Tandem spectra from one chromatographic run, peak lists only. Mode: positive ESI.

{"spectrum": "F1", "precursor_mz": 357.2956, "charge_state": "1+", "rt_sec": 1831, "data": [[348.9063, 76], [341.0492, 31], [340.1752, 40], [339.1871, 296], [321.0826, 40], [300.6855, 43], [297.1301, 28], [269.0942, 46], [245.2032, 999], [239.2775, 29], [227.1012, 213], [132.9871, 200], [114.9461, 285], [113.1153, 55]]}

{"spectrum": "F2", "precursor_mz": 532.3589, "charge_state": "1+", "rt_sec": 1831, "data": [[489.2877, 999], [473.2928, 454], [471.2772, 105], [375.1723, 82], [369.3309, 296], [310.0218, 48], [248.8331, 48], [240.1695, 43], [213.1213, 77], [194.9996, 80], [191.1404, 83], [182.0226, 43], [163.8514, 45], [133.0846, 64], [126.1347, 44], [120.9650, 82], [104.1054, 150], [92.9538, 43], [90.0774, 40]]}

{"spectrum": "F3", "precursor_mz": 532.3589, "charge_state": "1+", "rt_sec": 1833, "data": [[524.4710, 90], [523.5211, 127], [515.2741, 999], [514.3561, 648], [507.3117, 47], [501.2185, 85], [500.2787, 58], [496.4156, 184], [490.2236, 129], [489.2276, 446], [488.2068, 45], [487.4388, 142], [474.4584, 72], [473.2988, 282], [471.3387, 668], [469.0514, 41], [448.0282, 51], [443.9037, 49], [438.5085, 42], [435.6606, 51], [432.3653, 46], [426.8120, 60], [419.3991, 40], [417.1959, 72], [413.4432, 62], [403.1701, 40], [357.2955, 59], [325.3520, 45]]}

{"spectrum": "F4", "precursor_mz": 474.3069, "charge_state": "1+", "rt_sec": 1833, "data": [[474.3065, 36], [418.2459, 341], [362.1828, 999], [325.3057, 169], [306.1208, 107]]}

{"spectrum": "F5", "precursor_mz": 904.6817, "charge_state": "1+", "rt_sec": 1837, "data": [[864.5537, 20], [792.7515, 22], [791.1223, 23], [442.9763, 21], [334.3219, 21], [330.3092, 22], [202.2465, 20], [184.0709, 92], [177.1095, 208], [175.0946, 32], [133.0841, 999], [131.0687, 66], [117.0895, 223], [111.1154, 37], [102.0193, 22], [97.0998, 98]]}

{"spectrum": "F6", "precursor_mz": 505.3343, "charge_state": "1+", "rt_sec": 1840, "data": [[496.7841, 848], [488.9818, 666], [488.2996, 814], [487.4677, 999], [481.7500, 59], [477.3775, 99], [474.9317, 79], [469.2762, 76], [463.2373, 125], [460.8653, 179], [448.0598, 63], [447.1724, 122], [446.2526, 64], [445.0558, 187], [441.9167, 72], [441.1485, 71], [431.3654, 92], [429.2041, 146], [423.4383, 91], [422.2681, 80], [419.9211, 207], [405.4338, 126], [365.0146, 61], [359.1750, 63], [334.8608, 70], [329.2157, 66], [251.1955, 61], [249.1722, 76]]}

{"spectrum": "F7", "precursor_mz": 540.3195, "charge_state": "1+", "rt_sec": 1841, "data": [[531.9739, 283], [523.3727, 999], [522.4039, 292], [507.0761, 72], [505.4312, 55], [498.9115, 34], [497.3272, 75], [496.2550, 56], [495.5267, 30], [482.3477, 96], [480.3935, 103], [477.4241, 38], [458.1586, 25], [455.9233, 51], [455.1879, 69], [446.3609, 28], [444.8509, 29], [439.4355, 39], [400.0308, 27], [383.3782, 26], [369.2011, 62], [362.2942, 54], [327.2849, 155], [285.0143, 26], [281.2049, 65], [249.2616, 26], [210.1774, 27], [201.0200, 49]]}

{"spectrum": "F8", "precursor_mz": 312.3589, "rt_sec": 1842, "data": [[312.3576, 999], [303.8066, 20], [295.8222, 18], [295.2184, 666], [294.1666, 126], [277.1819, 239], [276.3367, 28], [275.3273, 51], [271.2866, 25], [268.1917, 20], [267.1029, 29], [266.1453, 22], [258.3204, 20], [257.3217, 30], [256.1075, 42], [253.1130, 39], [252.1424, 53], [241.1824, 36], [239.2620, 33], [223.2333, 31], [221.2007, 33], [195.1492, 25], [179.1184, 19], [166.1984, 31], [136.0947, 17], [125.0304, 31], [118.1302, 26], [81.9256, 19]]}

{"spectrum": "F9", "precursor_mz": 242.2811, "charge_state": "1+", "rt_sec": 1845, "data": [[225.2535, 263], [224.2125, 999], [214.2702, 83], [207.0906, 23], [206.2419, 204], [200.0636, 182], [197.1812, 38], [196.1879, 124], [184.1789, 114], [182.1359, 145], [181.1580, 107], [173.0243, 40], [160.9738, 27], [154.1011, 69], [137.0226, 28]]}

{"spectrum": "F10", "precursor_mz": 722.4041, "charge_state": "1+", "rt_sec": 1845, "data": [[722.4041, 999], [532.2708, 486], [213.1221, 190], [191.1405, 21], [184.0709, 34]]}

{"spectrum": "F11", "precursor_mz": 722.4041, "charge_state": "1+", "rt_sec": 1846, "data": [[705.5853, 26], [533.3069, 74], [532.2797, 999], [213.1012, 28], [183.9779, 23]]}

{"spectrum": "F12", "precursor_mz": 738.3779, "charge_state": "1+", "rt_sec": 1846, "data": [[738.3776, 999], [695.3392, 269], [694.3358, 66], [548.2429, 106], [546.2448, 17], [545.2398, 13], [533.2367, 14], [532.2889, 6], [532.2258, 12], [505.2068, 9], [504.2025, 8], [229.0958, 45], [215.1012, 6], [213.1207, 9], [184.0709, 18]]}

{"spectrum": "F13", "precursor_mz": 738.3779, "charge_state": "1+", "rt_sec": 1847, "data": [[722.5369, 23], [720.6034, 40], [695.3580, 999], [694.3381, 776], [682.3093, 60], [681.3381, 59], [549.1664, 35], [548.2339, 783], [229.0487, 32]]}

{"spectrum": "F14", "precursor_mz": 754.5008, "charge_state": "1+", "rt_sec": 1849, "data": [[711.3025, 131], [710.3648, 22], [697.3150, 50], [695.3495, 23], [654.2908, 22], [653.2944, 31], [571.4609, 39], [565.2537, 51], [564.2502, 480], [563.2468, 999], [562.2437, 337], [549.4756, 27], [548.2610, 36], [546.2510, 21], [536.3430, 23], [535.3408, 48], [532.2615, 115], [531.2554, 64], [530.2543, 46], [246.1164, 26], [219.1709, 122], [214.1251, 30], [213.1221, 58], [191.1401, 24], [184.0708, 147], [146.9794, 91]]}

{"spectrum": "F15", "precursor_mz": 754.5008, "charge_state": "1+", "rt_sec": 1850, "data": [[739.5092, 86], [737.4170, 60], [736.6132, 325], [735.5909, 130], [711.4268, 579], [710.6149, 107], [697.3342, 212], [696.5314, 257], [695.4591, 626], [693.8843, 51], [669.4302, 69], [655.7424, 92], [613.6246, 182], [571.4293, 59], [564.3264, 619], [563.3395, 999], [562.3411, 383], [549.3830, 83], [548.2663, 103], [547.3860, 79], [546.4210, 49], [536.4440, 151], [535.3375, 143], [532.2833, 395], [531.3488, 438], [530.3693, 228], [392.3717, 80], [219.1257, 77]]}

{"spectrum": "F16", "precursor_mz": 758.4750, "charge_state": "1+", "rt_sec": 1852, "data": [[741.2783, 100], [740.3490, 166], [728.5590, 33], [726.4073, 34], [723.5842, 47], [714.3809, 34], [702.2841, 40], [700.3822, 62], [699.4437, 60], [698.7017, 84], [695.7140, 41], [684.4124, 32], [672.9478, 50], [661.1410, 30], [660.5231, 29], [573.5024, 49], [568.1399, 41], [503.1885, 326], [502.5364, 32], [483.1201, 29], [429.2233, 113], [426.2859, 37], [392.2989, 96], [364.3389, 29], [355.2003, 31], [340.9294, 93], [281.0102, 174], [183.9634, 999]]}

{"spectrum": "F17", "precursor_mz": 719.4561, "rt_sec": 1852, "data": [[193.1467, 122], [192.1437, 469], [191.1403, 616], [185.0743, 99], [184.0707, 999], [149.0944, 27], [136.0818, 42], [135.0786, 93]]}

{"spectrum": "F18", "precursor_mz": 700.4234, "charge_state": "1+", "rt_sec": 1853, "data": [[700.4218, 999], [623.2429, 37], [524.6066, 35], [482.2549, 484], [467.0791, 43], [456.5542, 47], [437.3765, 43], [395.1407, 45], [337.2713, 61], [327.3801, 44], [264.0916, 293], [257.9431, 37], [252.2166, 50], [209.1932, 43], [208.9066, 40], [192.1434, 77], [191.1410, 101], [184.0704, 233], [133.0840, 49]]}

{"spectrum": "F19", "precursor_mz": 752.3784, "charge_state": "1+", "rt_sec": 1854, "data": [[752.3771, 999], [709.3589, 32], [695.3076, 36], [694.3372, 17], [652.2911, 15], [562.2440, 436], [548.2651, 17], [546.2494, 24], [530.2548, 108], [340.1224, 14], [245.1114, 29], [213.1218, 33], [191.1403, 14], [184.0708, 17]]}

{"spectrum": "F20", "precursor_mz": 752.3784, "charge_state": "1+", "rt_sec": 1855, "data": [[737.4473, 58], [735.9579, 21], [734.8322, 61], [724.4418, 27], [709.4745, 128], [708.3130, 75], [696.3593, 74], [695.3928, 75], [694.4409, 25], [563.2333, 52], [562.2914, 999], [548.2922, 43], [546.3275, 125], [530.2968, 995], [477.3196, 67]]}

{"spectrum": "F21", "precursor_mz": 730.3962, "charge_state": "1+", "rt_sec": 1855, "data": [[540.2640, 45], [511.2494, 23], [496.2736, 54], [339.2842, 71], [306.1396, 31], [295.1791, 23], [294.3055, 22], [292.0865, 32], [207.1346, 307], [205.1192, 544], [191.1401, 924], [189.1244, 51], [185.1506, 38], [184.0705, 999], [179.1395, 60], [177.1246, 421], [165.0884, 63], [163.1459, 87], [163.1090, 24], [159.1144, 45], [151.0730, 196], [149.0941, 115], [137.0934, 47], [135.1149, 27], [135.0784, 318], [124.9974, 27], [121.0994, 50], [109.0997, 62]]}

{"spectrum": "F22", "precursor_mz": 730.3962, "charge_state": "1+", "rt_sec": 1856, "data": [[722.9520, 80], [713.5813, 111], [712.4797, 353], [711.6198, 172], [702.5093, 519], [699.4194, 100], [687.4270, 65], [686.4062, 60], [674.2911, 999], [670.4806, 236], [669.4918, 115], [668.2422, 82], [656.3112, 101], [646.3900, 90], [628.3389, 65], [627.4208, 58], [626.2626, 62], [619.4448, 74], [618.4181, 137], [593.1656, 70], [580.3895, 196], [540.4747, 247], [524.3547, 409], [496.2700, 316], [484.4202, 150], [468.5514, 120], [207.0970, 70], [184.1575, 142]]}

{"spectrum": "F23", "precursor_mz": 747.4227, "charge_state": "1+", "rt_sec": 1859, "data": [[730.6317, 32], [729.5629, 140], [728.7731, 27], [702.4143, 25], [701.3646, 59], [687.4762, 24], [662.1744, 25], [649.4126, 25], [645.4070, 36], [605.6104, 30], [547.5209, 25], [463.1003, 23], [184.9425, 30], [183.9628, 999]]}

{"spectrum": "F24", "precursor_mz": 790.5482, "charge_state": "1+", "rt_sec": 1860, "data": [[773.7488, 94], [772.5220, 159], [769.1941, 21], [748.0653, 21], [731.5194, 71], [730.3159, 22], [692.7727, 31], [605.5211, 999], [184.0355, 33]]}

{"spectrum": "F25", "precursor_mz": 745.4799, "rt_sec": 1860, "data": [[745.4786, 37], [555.2546, 115], [554.2515, 72], [191.1401, 570], [185.0743, 65], [184.0706, 999], [135.0786, 60]]}

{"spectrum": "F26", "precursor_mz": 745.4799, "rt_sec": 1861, "data": [[736.5791, 60], [728.5161, 77], [727.5819, 289], [700.5260, 780], [699.7255, 99], [689.7502, 65], [685.3777, 54], [681.9746, 39], [671.5864, 71], [665.2820, 38], [660.2002, 94], [656.2241, 47], [647.5574, 49], [646.4144, 50], [644.4351, 633], [643.2396, 41], [633.1737, 43], [588.4556, 209], [555.2788, 609], [554.4384, 263], [532.4221, 174], [464.2108, 43], [461.3104, 47], [410.2925, 199], [269.1905, 47], [191.1491, 347], [185.1568, 41], [184.0535, 999]]}

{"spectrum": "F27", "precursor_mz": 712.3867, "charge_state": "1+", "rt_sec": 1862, "data": [[712.3892, 79], [684.3910, 92], [628.3280, 23], [600.2587, 51], [572.2631, 26], [522.2523, 75], [494.2570, 32], [232.1300, 26], [205.1190, 135], [203.1034, 121], [191.1401, 999], [184.0707, 22], [177.1249, 109], [175.1092, 24], [163.1460, 59], [149.0941, 96], [135.0786, 179], [133.0841, 23]]}

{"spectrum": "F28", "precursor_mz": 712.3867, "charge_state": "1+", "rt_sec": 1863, "data": [[703.6246, 57], [695.5940, 20], [694.5970, 102], [693.5791, 86], [685.4110, 68], [684.4912, 999], [670.2184, 43], [666.3048, 44], [656.5724, 253], [653.0364, 23], [628.1292, 33], [626.4742, 46], [614.5300, 28], [600.4117, 162], [591.5574, 48], [590.6584, 57], [585.7534, 58], [585.1166, 27], [574.4642, 22], [568.1675, 39], [565.0134, 43], [503.0229, 68], [483.3966, 36], [348.9646, 35], [256.1382, 45], [239.1680, 22], [203.0317, 25], [191.0839, 48]]}

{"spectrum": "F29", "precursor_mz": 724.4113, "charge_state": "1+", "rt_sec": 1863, "data": [[724.4116, 287], [534.2766, 290], [533.2739, 999], [532.2712, 389], [215.1286, 28], [214.1255, 269], [213.1221, 514], [192.1439, 70], [191.1404, 137], [149.0942, 27], [135.0788, 40]]}

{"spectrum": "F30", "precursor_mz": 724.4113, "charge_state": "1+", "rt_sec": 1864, "data": [[535.2918, 28], [534.3203, 259], [533.3026, 999], [532.3109, 404], [213.0517, 31]]}

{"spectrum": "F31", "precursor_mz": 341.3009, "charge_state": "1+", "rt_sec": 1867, "data": [[341.3004, 999], [285.2749, 103], [267.2645, 27], [249.2539, 9], [215.1976, 5], [151.1460, 7], [137.1306, 20], [125.1308, 7], [123.1152, 41], [117.0892, 6], [111.1154, 28], [109.0998, 71], [103.0740, 15], [97.1000, 58], [95.0844, 103]]}

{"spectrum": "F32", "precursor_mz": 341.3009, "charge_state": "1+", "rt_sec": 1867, "data": [[323.1791, 30], [285.2794, 999], [267.2454, 525], [265.3267, 27], [193.2273, 24], [167.2161, 22], [165.1892, 40], [153.1479, 25], [151.1727, 68], [137.1111, 123], [125.1258, 40], [123.0819, 161], [111.1171, 133], [109.1124, 179], [97.0977, 221], [95.1007, 205], [81.0882, 99]]}

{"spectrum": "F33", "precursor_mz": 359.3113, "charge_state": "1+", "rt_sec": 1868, "data": [[341.3019, 96], [328.8470, 208], [319.8539, 28], [318.8521, 999], [298.3049, 55], [269.9630, 185], [267.9626, 77], [242.1666, 30], [229.9200, 85], [192.1936, 33], [176.9347, 31], [175.8407, 30], [133.1190, 31], [111.0103, 35], [109.1002, 39], [106.8648, 29], [98.9626, 25], [91.0533, 37]]}

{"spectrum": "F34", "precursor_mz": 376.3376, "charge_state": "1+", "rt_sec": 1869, "data": [[359.3155, 878], [358.4046, 999], [348.0796, 93], [334.3159, 88], [332.2174, 62], [331.2849, 202], [320.9613, 130], [318.3567, 97], [317.2855, 120], [316.0478, 213], [299.2106, 100], [293.2708, 54], [292.1837, 50], [290.8735, 57], [289.1012, 144], [288.1793, 185], [279.1739, 54], [266.0392, 90], [264.2107, 50], [261.9958, 60], [243.9788, 166], [243.2995, 53], [227.0571, 52], [215.9971, 58], [194.0917, 50], [172.8973, 73], [139.0504, 53], [132.9620, 147]]}

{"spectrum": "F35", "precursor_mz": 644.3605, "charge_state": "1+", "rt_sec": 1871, "data": [[631.7835, 118], [627.5871, 999], [626.4053, 334], [623.4440, 134], [609.1794, 176], [601.6943, 210], [588.2544, 345], [585.7426, 175], [584.3936, 334], [570.2968, 249], [569.3644, 157], [564.7759, 163], [560.4081, 186], [559.6135, 181], [558.9449, 120], [553.3212, 158], [546.4203, 437], [543.3408, 733], [539.2493, 195], [538.0026, 269], [460.0660, 138], [456.3253, 244], [455.0226, 125], [434.1884, 195], [411.7034, 144], [396.3216, 194], [340.3568, 122], [235.0465, 137]]}

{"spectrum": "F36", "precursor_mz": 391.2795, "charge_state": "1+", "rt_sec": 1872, "data": [[373.2537, 65], [279.0990, 999], [261.0223, 328], [251.0670, 37], [167.0038, 174], [148.9199, 592], [113.0484, 295]]}

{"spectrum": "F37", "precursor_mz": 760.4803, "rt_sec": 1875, "data": [[743.6339, 119], [742.6229, 98], [724.4459, 25], [704.4536, 36], [588.3718, 21], [575.5265, 110], [572.2640, 36], [570.2518, 24], [525.4155, 21], [524.4458, 24], [505.0923, 34], [504.3692, 45], [503.0915, 26], [485.3576, 126], [299.1621, 68], [282.1168, 22], [281.0007, 32], [183.9720, 999]]}

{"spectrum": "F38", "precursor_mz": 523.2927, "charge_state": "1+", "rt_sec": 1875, "data": [[463.2096, 23], [430.0468, 23], [412.0406, 30], [410.1853, 20], [385.2867, 26], [329.2462, 30], [312.9301, 23], [312.2939, 76], [311.2874, 31], [221.1299, 40], [207.8369, 21], [193.0980, 26], [184.0698, 43], [175.8807, 21], [164.9183, 97], [140.1315, 23], [131.0848, 34], [117.0683, 999], [109.0989, 28], [108.0430, 238], [91.0531, 114]]}

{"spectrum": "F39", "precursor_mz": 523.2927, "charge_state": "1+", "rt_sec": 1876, "data": [[512.3343, 59], [509.7521, 30], [506.3289, 566], [505.2541, 611], [487.1566, 47], [485.1894, 54], [481.0684, 69], [477.4248, 47], [465.3697, 100], [463.2529, 143], [445.2816, 38], [435.3171, 32], [427.2729, 35], [403.1541, 42], [401.1917, 999], [377.0620, 31], [363.1723, 43], [325.1970, 433], [311.2721, 50], [309.1369, 184], [297.0617, 50], [238.9395, 35], [221.0948, 191], [219.0875, 28], [195.1003, 38], [193.0661, 125], [164.8640, 27], [117.0301, 105]]}

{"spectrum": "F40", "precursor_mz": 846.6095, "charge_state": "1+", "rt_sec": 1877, "data": [[837.5420, 118], [829.5687, 98], [828.5726, 166], [819.7017, 31], [811.7451, 22], [810.8888, 31], [801.8306, 24], [787.6185, 110], [786.6183, 56], [762.5585, 34], [761.6479, 57], [759.6329, 50], [743.2612, 22], [704.5631, 27], [663.3600, 25], [661.6387, 999], [639.7384, 52], [628.3218, 50], [621.2405, 41], [333.3235, 22]]}

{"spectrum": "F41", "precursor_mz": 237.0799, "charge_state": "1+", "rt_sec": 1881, "data": [[237.0803, 66], [195.0333, 999], [152.9871, 29], [134.9768, 107], [116.9665, 801]]}

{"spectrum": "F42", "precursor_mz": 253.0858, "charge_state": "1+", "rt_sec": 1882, "data": [[239.9158, 217], [235.2005, 57], [235.1618, 45], [229.9203, 738], [227.9199, 56], [211.9097, 82], [211.0262, 70], [197.1147, 45], [196.1669, 110], [195.0965, 44], [195.0330, 390], [192.9994, 167], [168.9816, 999], [150.9704, 43], [150.9536, 152], [140.9892, 49], [138.9908, 61], [132.9610, 226], [126.9351, 162], [123.1150, 109], [123.0782, 50], [120.9807, 41], [116.9664, 534], [109.0997, 92], [108.9252, 659], [98.9827, 46], [97.1000, 46], [95.0842, 147]]}

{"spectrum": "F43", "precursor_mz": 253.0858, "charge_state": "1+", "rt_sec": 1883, "data": [[235.1231, 999], [225.2407, 54], [217.1417, 154], [211.0370, 710], [210.0559, 31], [207.1694, 90], [197.1132, 91], [195.0044, 923], [194.1143, 33], [193.0174, 366], [189.1609, 85], [181.1686, 22], [177.0594, 106], [175.0126, 98], [171.0796, 35], [168.9801, 29], [163.1165, 24], [161.1151, 31], [151.0580, 39], [147.1194, 26], [99.1384, 29]]}

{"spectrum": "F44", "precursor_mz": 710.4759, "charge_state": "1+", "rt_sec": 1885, "data": [[701.4985, 231], [693.4724, 474], [692.3064, 999], [687.9777, 137], [683.6622, 110], [682.6122, 193], [668.2812, 109], [666.3462, 157], [656.3058, 150], [654.3820, 108], [652.5099, 786], [651.2252, 273], [650.5076, 618], [649.4972, 169], [647.5450, 217], [636.5311, 305], [635.6230, 151], [631.4293, 108], [611.4633, 127], [598.2140, 174], [590.3783, 194], [532.3835, 116], [525.6345, 147], [496.4611, 109], [488.3604, 105], [475.2590, 100], [453.3204, 193], [292.9341, 127]]}

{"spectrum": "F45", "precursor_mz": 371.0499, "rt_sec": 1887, "data": [[362.3753, 39], [355.0829, 682], [354.0750, 94], [353.0712, 432], [335.3233, 43], [330.0899, 37], [328.9779, 987], [327.3322, 35], [315.1128, 27], [313.1513, 39], [311.0320, 145], [309.1376, 26], [295.0616, 106], [283.1881, 22], [271.0620, 29], [269.0670, 34], [268.2388, 93], [259.1637, 999], [253.0922, 27], [241.1565, 328], [228.1313, 23], [203.0446, 23], [195.0128, 238], [147.0059, 250], [129.0598, 254]]}

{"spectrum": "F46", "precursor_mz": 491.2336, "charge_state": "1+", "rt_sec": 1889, "data": [[491.2325, 616], [489.2174, 392], [488.2155, 34], [487.2018, 126], [263.2333, 23], [224.9756, 999], [223.9750, 141], [222.9733, 27], [208.9808, 51], [207.9722, 32]]}

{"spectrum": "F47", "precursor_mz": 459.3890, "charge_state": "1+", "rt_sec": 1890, "data": [[403.1971, 100], [401.2428, 60], [400.9928, 33], [347.1373, 26], [316.8997, 23], [193.0362, 30], [192.9388, 28], [175.0262, 999], [173.0309, 65], [157.9997, 125], [134.9843, 42], [134.0003, 190], [116.9737, 28]]}

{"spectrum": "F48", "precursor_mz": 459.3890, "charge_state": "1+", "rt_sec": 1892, "data": [[450.4597, 68], [442.2567, 310], [441.3327, 931], [435.7558, 76], [423.3003, 220], [418.2417, 91], [417.0454, 232], [403.2687, 681], [402.4097, 228], [401.3828, 634], [400.6799, 584], [399.3210, 326], [395.4637, 105], [385.3274, 135], [369.2115, 91], [361.2317, 93], [354.8894, 94], [347.1395, 73], [341.2246, 126], [339.2390, 173], [233.2069, 67], [225.0788, 62], [192.9118, 63], [174.9605, 999], [173.0349, 68], [158.1192, 86], [134.0339, 62], [117.0075, 62]]}

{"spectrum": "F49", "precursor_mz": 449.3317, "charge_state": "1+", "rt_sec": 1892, "data": [[430.2622, 63], [419.7745, 122], [409.7812, 999], [408.7813, 71], [370.9026, 59], [360.8913, 226], [358.8949, 245], [320.8500, 222], [318.8530, 283], [295.3151, 137], [293.3454, 65], [254.9980, 155], [243.0135, 99], [193.9018, 62], [181.0309, 83], [179.0331, 102], [165.0270, 66], [154.0482, 57], [140.9884, 87], [123.1155, 70], [117.0083, 165], [109.0996, 72], [109.0748, 129], [105.0682, 62], [95.0840, 88], [93.0091, 62]]}

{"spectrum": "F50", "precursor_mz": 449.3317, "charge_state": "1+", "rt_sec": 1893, "data": [[440.8415, 62], [432.2564, 207], [431.3625, 999], [417.2728, 35], [408.1711, 45], [406.2719, 26], [403.4501, 64], [393.0526, 374], [391.1144, 208], [389.1605, 230], [375.2806, 40], [370.9694, 23], [369.2796, 57], [361.4461, 34], [347.0581, 36], [341.2808, 48], [338.2218, 29], [337.3158, 34], [333.3068, 47], [328.1387, 50], [307.2990, 40], [269.2735, 23], [251.2246, 25], [243.0627, 109], [239.1700, 34], [216.9292, 36], [216.0598, 61], [133.1496, 47]]}

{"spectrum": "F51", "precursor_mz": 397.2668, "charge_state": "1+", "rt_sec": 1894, "data": [[385.1944, 108], [383.1925, 149], [380.1122, 301], [379.2481, 999], [373.7540, 260], [361.1409, 288], [354.1953, 90], [353.3055, 241], [341.3044, 277], [338.2115, 277], [336.8859, 388], [335.3927, 343], [317.0137, 88], [313.2639, 94], [299.2684, 156], [280.2442, 93], [267.1802, 190], [263.1362, 112], [249.2599, 138], [245.1749, 112], [233.2000, 129], [223.2344, 107], [210.0092, 113], [208.8664, 191], [207.1746, 88], [203.0934, 86], [157.1341, 90], [124.8812, 119]]}

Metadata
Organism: Homo sapiens
Acquired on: LTQ Orbitrap Velos
Run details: method: lipidomics LC-MS/MS, positive mode, C18 column, LTQ Orbitrap Velos; material: cultured lung cells, lipid extract; treatment: pandemic H1N1 influenza virus (Cal04); time: 0 h; extract: MPLEx chloroform/methanol, organic phase (lipids); strain: Calu-3
Title: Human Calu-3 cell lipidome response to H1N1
